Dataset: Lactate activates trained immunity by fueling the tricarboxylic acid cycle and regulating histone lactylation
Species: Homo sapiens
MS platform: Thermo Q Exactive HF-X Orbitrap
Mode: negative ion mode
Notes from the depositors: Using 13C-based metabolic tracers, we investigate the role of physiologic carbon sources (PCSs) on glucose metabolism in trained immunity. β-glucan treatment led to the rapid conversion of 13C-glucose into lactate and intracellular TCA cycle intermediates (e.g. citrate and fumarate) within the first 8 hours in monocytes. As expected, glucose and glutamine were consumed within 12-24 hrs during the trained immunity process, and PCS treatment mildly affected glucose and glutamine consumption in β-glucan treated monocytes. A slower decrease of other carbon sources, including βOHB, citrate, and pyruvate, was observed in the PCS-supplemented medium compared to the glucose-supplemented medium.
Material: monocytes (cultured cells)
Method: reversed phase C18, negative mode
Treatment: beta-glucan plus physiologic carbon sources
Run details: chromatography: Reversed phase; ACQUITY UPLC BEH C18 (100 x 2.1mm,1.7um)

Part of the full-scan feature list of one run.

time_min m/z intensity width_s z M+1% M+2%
10.82 220.965 1.3e4 14 - - -
10.83 681.511 4.0e4 16 - - -
10.83 391.274 2.3e4 8 - - -
10.83 321.280 1.3e4 4 - - -
10.85 663.507 1.6e4 14 - - -
10.85 683.507 1.6e4 12 1 50 -
10.85 802.579 9.8e3 14 - - -
10.85 168.949 1.4e5 4 - - -
10.85 629.556 1.1e5 5 1 44 9
10.85 130.944 7.9e4 6 - - -
10.85 723.597 7.3e4 3 1 45 11
10.85 641.574 7.1e4 3 1 38 -
10.85 180.985 5.4e4 11 - - -
10.85 248.960 3.0e4 14 - - -
10.85 615.540 2.8e4 4 1 41 -
10.85 311.168 2.8e4 4 1 21 -
10.85 145.051 2.7e4 7 - - -
10.85 325.184 2.6e4 4 - - -
10.85 775.553 2.6e4 12 - - -
10.85 125.001 2.5e4 5 - - -
10.85 929.805 2.2e4 5 1 83 32
10.85 470.197 1.8e4 4 - - -
10.85 722.601 1.7e4 3 - - -
10.85 265.148 1.7e4 4 - - -
10.85 727.530 1.6e4 11 1 59 -
10.85 567.536 1.6e4 3 - - -
10.85 132.868 1.5e4 9 - - -
10.85 124.007 1.1e4 5 - - -
10.85 485.248 1.1e4 3 - - -
10.85 71.068 1.1e4 3 - - -
10.85 269.131 1.1e4 5 - - -
10.86 100.934 2.7e5 5 - - -
10.86 115.921 2.2e5 10 - - -
10.86 381.260 1.7e5 4 1 18 32
10.86 329.270 7.0e4 3 1 24 20
10.86 70.817 5.8e4 4 - - -
10.86 419.239 5.6e4 4 1 17 -
10.86 419.320 4.0e4 39 1 20 -
10.86 97.824 4.0e4 72 - - -
10.86 376.927 3.6e4 13 1 21 -
10.86 390.907 3.3e4 6 - - -
10.86 101.934 2.9e4 9 - - -
10.86 383.189 2.7e4 5 - - -
10.86 102.957 2.4e4 11 - - -
10.86 122.907 2.3e4 5 - - -
10.86 760.532 2.3e4 14 1 42 -
10.86 70.818 1.9e4 3 - - -
10.86 487.226 1.8e4 4 - - -
10.86 589.518 1.8e4 4 - - -
10.86 328.168 1.7e4 5 - - -
10.86 166.970 1.6e4 4 - - -
10.86 695.526 1.6e4 8 1 43 43
10.86 98.939 1.5e4 5 - - -
10.86 440.223 1.5e4 4 - - -
10.86 481.330 1.5e4 4 - - -
10.86 297.153 1.4e4 4 - - -
10.86 316.948 1.3e4 16 - - -
10.86 368.242 1.2e4 5 - - -
10.86 707.561 1.2e4 20 - - -
10.86 73.295 1.1e4 39 - - -
10.86 220.147 1.1e4 14 - - -
10.87 116.921 2.4e4 12 - - -
10.87 682.514 2.0e4 14 - - -
10.87 131.944 9.9e3 6 - - -
10.89 135.031 1.6e4 14 - - -
10.90 738.510 3.6e4 12 1 44 16
10.90 412.192 1.0e4 7 - - -
10.91 858.683 6.2e4 37 - - -
10.91 872.568 3.0e4 14 1 50 17
10.91 806.586 2.8e4 18 - - -
10.92 361.163 2.5e4 23 1 35 -
10.92 391.277 2.7e4 6 - - -
10.92 854.596 1.1e4 18 - - -
10.93 804.579 1.9e5 20 1 48 -
10.93 923.508 2.5e4 4 1 52 -
10.93 925.665 1.6e4 24 1 63 -
10.94 359.295 1.8e5 4 1 24 -
10.94 750.548 3.1e4 21 - - -
10.94 391.274 2.5e4 14 - - -
10.94 461.249 1.4e4 4 - - -
10.96 145.051 2.5e4 9 - - -
10.97 445.254 1.2e4 5 - - -
10.97 956.826 1.1e4 4 - - -
10.97 377.267 8.4e4 4 1 24 -
10.97 655.571 5.4e4 4 1 41 -
10.97 77.321 2.5e4 4 - - -
10.97 955.823 1.1e4 4 - - -
10.98 355.285 3.1e4 4 1 21 -
10.98 859.686 1.8e4 37 - - -
10.98 409.205 1.1e4 3 - - -
10.99 971.509 1.7e4 4 1 54 -
10.99 485.249 1.5e4 4 2 67 -
11.01 100.934 1.1e5 12 - - -
11.01 751.551 1.3e4 21 - - -
11.02 788.527 2.3e5 12 1 48 -
11.02 745.552 1.0e4 8 1 44 -
11.02 435.314 1.0e4 12 - - -
11.03 828.569 4.1e4 13 1 23 -
11.03 895.555 1.8e4 11 - - -
11.03 856.516 1.5e4 12 - - -
11.06 857.680 1.1e5 37 - - -
11.06 608.526 4.5e4 11 1 41 -
11.06 894.552 2.8e4 15 - - -
11.06 810.532 1.5e4 12 - - -
11.07 391.276 1.8e4 5 - - -
11.07 926.517 1.0e4 21 1 55 -
11.09 923.509 7.6e4 4 1 52 14
11.09 861.554 3.8e4 11 1 55 -
11.09 461.249 3.3e4 4 2 54 -
11.09 391.273 1.7e4 11 - - -
11.10 145.051 2.2e4 4 - - -
11.10 297.280 1.1e4 5 1 23 -
11.11 88.040 4.1e4 41 - - -
11.11 882.526 1.8e4 8 1 32 -
11.12 876.580 4.5e4 14 - - -
11.13 485.249 1.4e4 3 2 44 -
11.14 87.840 2.7e4 15 - - -
11.14 971.510 1.7e4 4 1 87 -
11.15 881.523 3.4e4 7 - - -
11.15 877.583 2.6e4 13 - - -
11.15 757.485 1.8e4 7 - - -
11.15 87.952 1.0e4 14 - - -
11.18 859.534 2.5e4 27 - - -
11.19 335.295 5.5e4 4 1 26 -
11.19 303.797 1.3e4 2 - - -
11.20 391.305 1.1e4 9 - - -
11.20 385.311 1.4e4 4 - - -
11.22 145.051 2.0e4 3 - - -
11.23 297.280 3.3e4 4 1 19 -
11.26 465.304 4.0e4 5 1 33 -
11.27 923.509 6.4e4 4 1 56 20
11.27 110.976 3.2e4 7 - - -
11.27 461.249 3.0e4 4 2 64 -
11.27 714.510 1.3e4 11 - - -
11.27 947.587 4.0e4 22 1 31 10
11.28 806.501 1.3e4 9 1 54 -
11.29 303.799 1.0e4 7 - - -
11.30 165.979 7.5e4 6 - - -
11.30 135.031 1.7e4 16 - - -
11.31 97.624 2.5e4 14 - - -
11.31 145.051 2.1e4 5 - - -
11.31 97.735 1.0e4 14 - - -
11.35 323.295 4.5e4 4 1 21 -
11.35 492.345 2.3e4 5 - - -
11.36 165.979 6.8e4 5 - - -
11.36 793.506 2.5e4 9 1 57 13
11.37 857.523 9.2e4 9 1 62 -
11.39 110.976 2.7e4 5 - - -
11.41 802.564 2.3e5 13 1 54 -
11.41 946.584 6.6e4 22 - - -
11.41 1014.569 1.7e4 23 - - -
11.41 868.567 1.0e4 20 - - -
11.42 870.551 2.5e4 14 - - -
11.43 165.979 8.8e4 3 - - -
11.45 346.177 3.4e4 5 1 21 -
11.45 871.555 1.4e4 14 - - -
11.45 890.559 1.0e4 14 - - -
11.47 491.359 2.4e5 129 - - -
11.48 764.528 6.3e4 11 1 45 -
11.48 774.541 2.3e4 22 1 40 -
11.48 907.537 1.2e4 8 1 67 -
11.49 580.495 7.8e4 7 1 41 9
11.49 663.507 2.1e4 13 1 43 -
11.50 773.538 4.9e4 24 - - -
11.50 645.534 3.0e4 14 1 49 -
11.50 735.565 1.5e4 14 - - -
11.51 165.979 1.5e5 5 - - -
11.51 145.051 2.4e4 10 - - -
11.51 659.549 1.3e4 22 - - -
11.51 421.299 1.0e4 11 - - -
11.51 295.183 9.9e3 20 - - -
11.52 771.500 3.5e4 7 - - -
11.52 760.496 3.1e4 7 1 48 -
11.52 570.466 2.4e4 6 1 47 33
11.52 76.840 1.6e4 9 - - -
11.52 694.540 1.5e4 12 1 23 -
11.52 569.337 1.3e4 12 1 28 -
11.53 705.555 1.6e5 23 1 44 11
11.53 719.571 1.9e4 18 1 48 -
11.53 167.975 1.5e4 19 - - -
11.54 110.976 1.8e5 20 - - -
11.54 469.266 5.5e4 23 - - -
11.54 367.244 3.3e4 15 1 20 36
11.54 695.527 2.8e4 27 1 55 48
11.54 381.260 2.6e4 29 - - -
11.54 325.184 1.8e4 52 - - -
11.54 772.504 1.7e4 8 1 42 -
11.55 165.979 1.6e5 4 1 9 -
11.55 277.181 2.3e4 21 1 25 -
11.55 129.976 1.3e4 20 - - -
11.55 151.061 1.2e4 23 - - -
11.55 834.508 1.2e4 7 - - -
11.56 681.511 9.2e4 30 1 46 40
11.57 833.521 5.1e4 8 - - -
11.57 925.524 2.0e4 4 1 39 -
11.58 99.006 1.5e4 21 - - -
11.58 493.365 1.0e4 62 - - -
11.59 121.030 4.6e4 222 - - -
11.60 288.953 1.3e4 19 - - -
11.61 115.921 2.0e5 11 - - -
11.61 769.505 3.0e4 9 - - -
11.61 922.562 2.0e4 8 1 62 -
11.61 470.269 1.1e4 25 - - -
11.63 921.570 1.0e4 10 - - -
11.64 832.515 1.1e4 13 - - -
11.65 220.965 1.5e4 22 - - -
11.65 770.509 1.4e4 9 - - -
11.66 115.921 2.1e5 3 - - -
11.66 852.581 1.0e5 14 - - -
11.66 99.926 3.6e4 15 - - -
11.66 920.566 1.8e4 14 - - -
11.66 138.020 1.3e4 149 - - -
11.68 75.009 7.8e4 10 - - -
11.68 311.295 5.9e4 5 1 21 -
11.68 161.046 4.9e4 154 - - -
11.68 145.051 2.9e4 11 - - -
11.69 853.584 4.9e4 14 - - -
11.69 848.549 2.0e4 14 1 53 -
11.71 115.921 2.2e5 7 - - -
11.71 834.529 2.5e4 21 - - -
11.72 883.538 1.4e5 9 1 52 14
11.76 231.931 3.3e4 78 - - -
11.76 390.906 2.6e4 78 - - -
11.76 708.530 2.2e4 25 1 50 -
11.76 132.868 1.3e4 86 - - -
11.76 831.598 1.2e4 21 - - -
11.76 134.895 1.2e4 32 - - -
11.76 383.257 1.1e4 25 - - -
11.77 766.543 2.2e5 18 1 46 -
11.77 593.874 6.8e4 35 - - -
11.77 88.040 3.7e4 132 - - -
11.79 99.926 3.6e4 13 - - -
11.79 768.549 2.8e4 17 - - -
11.79 747.498 1.4e4 7 - - -
11.79 835.533 1.2e4 19 - - -
11.80 925.524 1.6e4 6 1 51 -
11.81 916.574 1.0e4 14 - - -
11.82 337.311 2.4e5 5 1 22 2
11.82 593.372 1.0e5 37 - - -
11.82 740.526 1.5e4 13 1 48 -
11.84 151.061 1.0e4 5 - - -
11.86 745.505 2.0e5 9 - - -
11.86 810.511 1.5e4 9 - - -
11.87 75.009 6.7e4 6 - - -
11.89 606.380 2.3e4 32 - - -
11.89 664.590 1.3e4 20 - - -
11.90 594.375 2.8e4 31 - - -
11.90 692.623 1.3e4 34 1 47 -
11.91 898.563 1.5e4 9 1 60 -
11.91 990.570 1.2e4 22 - - -
11.91 896.567 1.2e4 13 1 50 -
11.92 859.538 5.1e4 9 1 53 18
11.94 151.061 1.1e4 6 - - -
11.95 604.462 1.6e4 5 1 37 -
11.95 130.087 5.2e4 177 - - -
11.96 828.579 7.5e4 14 1 52 -
11.96 636.559 6.8e4 16 - - -
11.96 814.504 3.4e4 14 1 56 -
11.96 860.643 3.0e4 37 1 51 19
11.96 626.530 1.9e4 15 - - -
11.96 606.881 1.6e4 31 - - -
11.96 82.948 1.3e4 9 - - -
11.97 922.582 4.9e4 20 1 55 16
11.97 581.527 1.2e4 13 - - -
12.01 637.562 2.5e4 17 - - -
12.02 971.510 1.0e4 5 1 53 -
12.02 865.507 1.2e4 6 - - -
12.06 145.051 2.7e4 10 - - -
12.06 723.499 2.0e4 7 1 41 -
12.06 135.031 2.0e4 57 - - -
12.06 393.295 1.5e4 5 - - -
12.06 707.561 1.1e4 20 - - -
12.07 834.568 1.3e5 13 1 52 -
12.07 902.556 1.7e4 12 - - -
12.10 145.051 2.5e4 3 - - -
12.10 363.327 2.1e4 4 1 26 -
12.11 165.979 1.1e5 9 - - -
12.16 145.051 2.5e4 8 - - -
12.16 393.295 1.4e4 4 - - -
12.17 159.103 1.0e4 147 - - -
12.17 771.522 3.8e4 12 - - -
12.17 854.500 3.5e4 9 1 52 18
12.18 787.515 1.8e5 10 1 26 6
12.18 887.569 1.5e4 11 - - -
12.21 865.507 2.3e4 6 1 55 -
12.22 776.527 1.6e4 13 1 47 -
12.24 128.035 6.2e4 86 - - -
12.25 923.509 4.2e4 5 1 54 16
12.25 817.505 1.4e4 5 1 50 -
12.26 742.541 3.0e4 17 - - -
12.26 115.921 1.6e5 6 - - -
12.27 707.560 1.2e4 10 - - -
12.27 944.559 1.2e4 11 - - -
12.27 592.364 1.1e4 24 - - -
12.29 97.176 1.3e4 9 - - -
12.29 733.484 1.2e5 9 1 44 -
12.29 942.553 6.2e4 11 1 58 -
12.29 693.545 3.3e4 18 - - -
12.29 1010.538 2.1e4 12 1 58 -
12.29 864.580 1.8e4 14 - - -
12.29 743.545 1.3e4 16 - - -
12.29 864.536 1.0e4 12 1 54 -
12.33 393.295 1.5e4 2 - - -
12.33 801.472 1.0e4 6 - - -
12.34 145.051 2.7e4 7 - - -
12.34 735.490 1.2e4 10 - - -
12.35 836.549 1.7e4 10 - - -
12.35 173.118 1.0e4 79 - - -
12.36 865.584 1.2e4 13 - - -
12.36 865.507 1.1e4 6 1 53 -
12.37 351.327 1.9e4 6 1 35 -
12.41 759.528 2.8e4 51 - - -
12.41 817.505 1.4e4 6 1 46 -
12.41 616.366 1.1e4 24 - - -
12.42 830.594 1.4e5 18 1 48 -
12.42 722.515 5.0e4 14 - - -
12.42 693.545 4.0e4 13 - - -
12.42 393.294 2.2e4 51 - - -
12.44 159.947 1.1e4 30 - - -
12.45 101.934 4.0e4 42 - - -
12.45 98.939 1.9e4 39 - - -
12.45 723.519 2.8e4 12 1 22 -
12.45 898.583 2.5e4 17 - - -
12.45 129.936 1.6e4 30 - - -
12.46 221.947 2.3e4 62 - - -
12.46 187.942 2.2e4 78 - - -
12.46 235.121 1.6e4 95 - - -
12.46 966.571 9.8e3 13 1 53 -
12.47 144.924 4.6e4 30 - - -
12.47 173.926 4.0e4 32 - - -
12.47 145.051 2.6e4 14 - - -
12.47 113.926 1.7e4 34 - - -
12.47 328.168 1.1e4 30 - - -
12.47 102.932 9.7e3 40 - - -
12.48 760.531 1.3e4 49 - - -
12.49 832.601 1.9e4 20 - - -
12.49 165.979 1.2e5 3 - - -
12.49 871.538 1.3e4 7 1 43 -
12.49 899.587 1.3e4 17 - - -
12.49 117.919 9.8e3 16 - - -
12.52 762.512 3.7e4 9 1 49 -
12.52 707.561 1.6e4 29 - - -
12.52 764.528 1.4e4 13 1 55 -
12.52 173.963 1.3e4 39 - - -
12.53 116.921 3.6e4 39 - - -
12.54 659.549 1.2e4 37 - - -
12.54 829.582 9.9e3 14 - - -
12.57 165.979 1.3e5 4 - - -
12.57 772.532 1.8e5 13 1 48 12
12.57 810.569 3.0e4 13 1 55 -
12.57 171.078 2.9e4 116 - - -
12.57 840.520 2.4e4 11 - - -
12.58 919.554 1.2e4 11 - - -
12.59 217.952 2.1e4 75 - - -
12.59 748.533 1.0e4 12 - - -
12.60 693.545 4.1e4 15 - - -
12.60 828.579 1.8e4 14 - - -
12.60 841.524 1.3e4 10 - - -
12.60 986.539 1.1e4 9 - - -
12.62 851.568 6.7e4 10 - - -
12.65 850.565 1.3e5 11 - - -
12.65 115.921 2.4e5 4 - - -
12.65 690.607 1.5e4 23 - - -
12.65 668.612 1.2e4 24 - - -
12.66 666.605 1.0e5 24 - - -
12.66 709.484 7.1e4 10 1 44 11
12.66 918.551 2.1e4 11 - - -
12.67 860.585 1.6e4 16 1 61 -
12.68 115.921 2.5e5 2 - - -
12.70 792.558 1.3e4 19 - - -
12.71 853.584 2.2e4 13 1 31 -
12.71 446.376 1.0e4 5 - - -
12.71 656.576 2.4e4 24 - - -
12.72 115.921 2.6e5 4 - - -
12.72 116.072 3.6e4 112 - - -
12.72 759.502 1.4e4 8 1 40 -
12.72 233.047 1.3e4 90 - - -
12.73 852.581 3.7e4 16 - - -
12.76 181.072 2.0e4 151 - - -
12.76 151.061 1.2e4 27 - - -
12.77 747.499 2.1e5 8 - - -
12.77 165.979 1.4e5 3 - - -
12.77 836.586 6.1e4 13 1 55 19
12.77 361.163 3.6e4 38 - - -
12.77 135.031 2.0e4 32 - - -
12.77 483.281 1.5e4 37 - - -
12.77 904.572 1.2e4 11 - - -
12.77 131.944 1.2e4 41 - - -
12.77 75.009 7.3e4 60 - - -
12.77 180.973 5.6e4 30 - - -
12.77 345.283 1.5e4 37 - - -
12.78 99.006 2.1e4 35 - - -
12.79 115.921 2.8e5 3 - - -
12.79 738.510 1.7e4 8 1 54 -
12.80 232.044 9.6e4 169 - - -
12.80 748.504 9.1e4 9 1 31 -
12.80 880.611 4.9e4 8 1 50 19
12.80 667.609 4.6e4 24 - - -
12.80 815.488 2.0e4 8 1 40 -
12.80 455.250 1.2e4 39 - - -
